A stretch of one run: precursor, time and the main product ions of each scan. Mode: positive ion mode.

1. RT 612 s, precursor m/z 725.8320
strong: 685.4352,725.8267,724.2478. medium: 686.4349,723.9907,186.1214,723.5208,273.1779,687.4399,722.4787,723.7435,244.1573,215.1410,576.7318,85.0987,570.7059,283.2660,345.1603,409.7745,264.1913,525.8500,718.5118,87.0426,724.1619,480.0178,722.6855,723.3043,391.3017,193.0471,596.5830,723.9459.

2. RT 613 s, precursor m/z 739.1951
strong: 447.2879,243.8152,716.8093,319.8795,724.2434,621.4245,724.4952,659.5469,678.4500,720.9911,471.8686,505.3245,679.4617,154.9702,522.8761,733.7660,602.4185,613.3959,325.8878,489.3028,641.4491,443.1506,686.8074.

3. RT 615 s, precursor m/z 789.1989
strong: 789.1989. medium: 787.5470,787.2200,411.2789,506.2934,391.0666,235.0936,247.1395,785.8523,454.9673,786.0652,532.0106,787.6000,87.0413,513.0404,525.3433,753.1906,197.1176,420.2856,777.5346,279.9075,366.2252,389.2460,751.2991,762.5812,786.2242,410.2780,714.9600,731.8529,470.4944,561.3782,762.9880,765.5197,785.5284,117.0889,227.0328.

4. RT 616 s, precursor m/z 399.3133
strong: 399.3085. medium: 369.0062,117.9570,153.0924,326.9856,203.0453,397.1718,109.0999,378.0022,179.9709,149.9515,210.9225,173.0727,272.9681,365.9136,332.9872,357.9950,397.0417,131.9539,148.9621,362.1454,168.9830,248.9225,297.9736,299.2364,333.9552,316.9871,133.9689,137.0542,243.9356,253.0678,265.1637. weak: 163.0031,309.9600,115.9656,350.8922.

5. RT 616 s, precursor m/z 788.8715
strong: 788.8661. medium: 786.0383,786.2167,784.5798,533.3680,787.3609,339.8921,590.3845,104.9954,166.1333,738.4897,769.7018,137.1031,648.0876,285.8463,785.0588,316.2028,331.2488,785.5652,749.9974,561.3411,771.2160,157.1180,265.1476,451.9071,597.8936,396.7929,786.5482.

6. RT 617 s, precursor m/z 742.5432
strong: 740.5067,740.1725,740.8472,742.5455. medium: 738.7589,739.5126,740.0606,739.2537,739.0012,738.5057,81.0297,738.7077,740.2547,739.7729,739.9034. weak: 159.8080,228.8139,683.1342,738.8347,414.0904,725.9804,741.0359,538.9283.

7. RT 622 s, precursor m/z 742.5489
strong: 740.1794,742.5411,739.0120,739.5479,740.4977,740.0483,740.5402,738.7631,739.2631,740.8326,740.5854. medium: 81.0276,739.1985,741.0375,738.4819,563.4107,739.8049,155.0686,123.9429,608.3946,428.3095,269.1024,681.7017,739.7635,313.1962,691.0165.

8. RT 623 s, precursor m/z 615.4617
strong: 615.4592. medium: 115.9606,560.5181,122.0240,587.4573,287.0811,311.9377,267.9376,586.9479,475.9933,164.9571,505.3236,613.2578,253.1028,281.1298,338.9104,611.9042,244.9232,273.0970,212.9131,256.8983,553.7687,95.0806,274.9362,423.1218,494.8584,613.3897,331.9508,533.3779,613.5397,87.0407,167.1017,183.0432,444.9777,553.9853,596.0049.

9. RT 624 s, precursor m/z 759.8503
strong: 759.8518. medium: 757.8616,756.5063,739.7643,757.4061,438.9224,397.9193,693.4617,540.8730,725.4953,757.6074,197.0834,234.1211,756.1726,756.7732,758.1207,265.8474,740.4990,757.9092,108.0892,459.8045,467.3073,588.9962,756.4371,757.7282,758.1928,117.0887,157.1216,238.0998,272.1996,701.4086,757.3230.

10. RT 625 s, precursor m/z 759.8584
strong: 759.8588. medium: 757.5755,758.0268,101.0670,756.0501,233.1737,717.7138,735.1842,735.5194,189.0927,366.2396,553.3875,738.7517,757.8736,758.1912,285.8300,406.0794,756.9227,173.0518,174.0179,746.7899,179.0645,306.2037,217.0917,376.9844,378.9998,643.3538,235.0939,576.3944,713.1669,737.4955,752.5180.

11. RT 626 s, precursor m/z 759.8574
strong: 759.8591. medium: 758.2128,757.8033,525.3364,175.1314,101.0679,435.2714,150.1076,261.0466,158.0918,757.3551,758.2595,724.2589,758.3472,745.3929,578.9165,720.8408,77.0033,179.1112,465.3539,489.8112,714.2239,756.0094,739.0620,344.8965,603.4065,647.4799.

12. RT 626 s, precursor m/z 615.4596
strong: 615.4589. medium: 612.4327,613.3555,228.9098,613.4841,222.9910,559.5232,80.9452,233.0773,455.9571,584.8776,243.9360,457.1349,362.9337,289.9360,491.3361,97.1002,447.9388,612.9563,133.9726,255.0590,312.1492,388.3045,451.1238,613.4157,177.0810,292.9316,412.9138,539.2369,612.1732,612.3588,613.2299,187.9470,251.1310,370.9091,612.2549.

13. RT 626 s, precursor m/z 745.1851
strong: 742.5435,745.1759,743.0475. medium: 743.5491,741.5261,101.0930,628.5847,742.9976,305.8766,248.8548,379.2405,622.9037,671.4702,704.4026,666.9946,228.9111,263.0231,393.9878,549.3547,738.4918,622.0137,741.6703,742.2416,743.2396,373.1119,431.0656,635.0317,602.9289,743.1880,141.0067,293.2112,725.8342,742.0711,742.3607.

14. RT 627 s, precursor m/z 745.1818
strong: 743.0378,742.5336,745.1847. medium: 743.5317,743.5788,743.2578,742.1180,235.1633,742.9833,107.9712,602.4313,459.2973,579.2857,462.8129,582.8987,269.1310,331.7188,587.3354,319.0611,175.1329,214.1576,496.3228,631.9423,742.6247,529.0171,725.8270,742.0089,741.3420.

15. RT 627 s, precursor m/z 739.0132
strong: 736.5002,735.5154,467.3100,193.1464,737.4498,735.1942,101.0674,630.3541,255.1365,331.2156,496.8373,735.0112,301.2208,394.7635,401.9134,217.1016,390.2671,543.0576,677.3534,291.1535,735.8209,247.8324,248.1585,737.2418,699.4915,721.2333.

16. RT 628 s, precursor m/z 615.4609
strong: 615.4627. medium: 612.0437,184.0427,158.9621,308.1287,87.0795,207.0131,613.3457,251.9169,403.2129,564.4236,223.1025,297.3091,548.9385,217.0977,232.9162,255.1128,513.2375,144.9792,162.9540,561.5228,613.0746,386.3844,121.0564,129.9945,295.1535,351.1790,601.3759,291.9743,413.3896,417.2563,553.4474,217.0134,298.0918,357.1947,573.0078.

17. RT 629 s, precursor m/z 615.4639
strong: 615.4595. medium: 612.1625,612.4133,515.0033,612.9931,613.2767. weak: 303.0301,322.1058,612.6681,349.9685,363.2972,613.0499,267.1247,538.3297,153.0492,357.1404,595.0468,612.7397,283.8390,549.0084,611.8954,217.1022,268.9315,292.9499,519.8140,124.0442,257.1052,281.2917,413.3984,554.8289,604.9727,185.0432,355.3526,445.1970,481.2293.

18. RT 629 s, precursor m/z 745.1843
strong: 743.0437,742.5359,745.1801. medium: 743.5547,743.2540,526.8608,743.4982,725.5145,742.2390,381.2570,694.1013,421.2211,329.1887,658.9222,524.8690,574.8802,583.8829,516.8594,573.3791,173.0725,176.1531,197.1178,353.2616,544.5159,700.2823,742.0589,175.1339,730.4766.

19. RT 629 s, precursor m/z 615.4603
strong: 615.4594. medium: 611.9210,213.0681,559.5090,310.9240,575.0441,102.0652,519.3136,225.1115,446.0168,612.6531. weak: 197.0874,570.0272,133.9745,289.1840,203.0315,277.1731,297.1212,327.1667,355.3679,482.2527,557.2705,381.1937,445.2329,612.4064,613.7441,250.9081,448.2016,427.2473,447.1234,254.9284,386.0443,415.9682,561.5379,181.0830,261.1259.

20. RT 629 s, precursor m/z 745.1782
strong: 745.1799,743.0439,742.5418,743.5347. medium: 244.1659,743.2510,739.1328,738.2123,505.3330,331.2034,325.2145,741.4907,209.0273,310.8749,429.2836,439.7918,529.8657,613.4011,703.7069,741.1917,204.0517,165.0506,741.7513,181.0929,473.6570,724.9643,264.1873,351.7310,389.0225,496.3270.

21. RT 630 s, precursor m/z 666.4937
strong: 666.5013. medium: 662.7074,663.4496,495.2636,621.4138,336.9673,664.4887,234.1355,338.1111,363.9203,249.0796,266.8384,334.1164,439.1974,135.0042,403.0496,260.0717,382.1982,467.3007,331.2027,334.2026,663.2076,664.8017,82.9425,243.2052,173.1010,193.0789,324.8879,352.2958,403.1658,491.9685,549.3330,247.0386,286.8854,425.2252,498.9587.

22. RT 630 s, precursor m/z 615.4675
strong: 615.4620. medium: 612.4109,612.6601. weak: 539.8152,612.1559,191.9223,551.9868,121.0588,190.9026,217.1079,279.1211,173.0733,180.1126,529.0172,597.9833,124.0804,251.1233,263.1858,402.7502,549.0383,612.3499,212.0510,248.9170,345.1969,274.9483,559.3502,612.5355,231.9171,382.9915,541.0247,613.0905,221.9270,317.1926,502.0710,522.3544,90.9723.

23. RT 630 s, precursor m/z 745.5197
strong: 745.5206,743.0273,742.5366. medium: 743.5343,743.2326,408.2878,267.1790,510.9617,730.1833,323.1779,101.0944,351.2308,743.3777,176.1107,493.2154,117.0867,123.0370,193.0827,734.6620,734.8277,737.5159,742.2126,394.0427,508.9315,743.1201.

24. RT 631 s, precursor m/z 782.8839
strong: 782.8810,781.2189,781.3695,779.1958,758.0272,305.2145,282.2865,262.8357. medium: 754.7274,458.3190,631.7896,569.3707,613.8839,725.8315,397.2451,435.2506,521.2944,740.2477,779.8571,185.1309,707.2610,734.8305,738.7395,739.2554,653.3500,327.1369,753.3796,87.0394,749.5109,767.5194,779.7817,479.0417,485.2648,667.1586,760.8620.
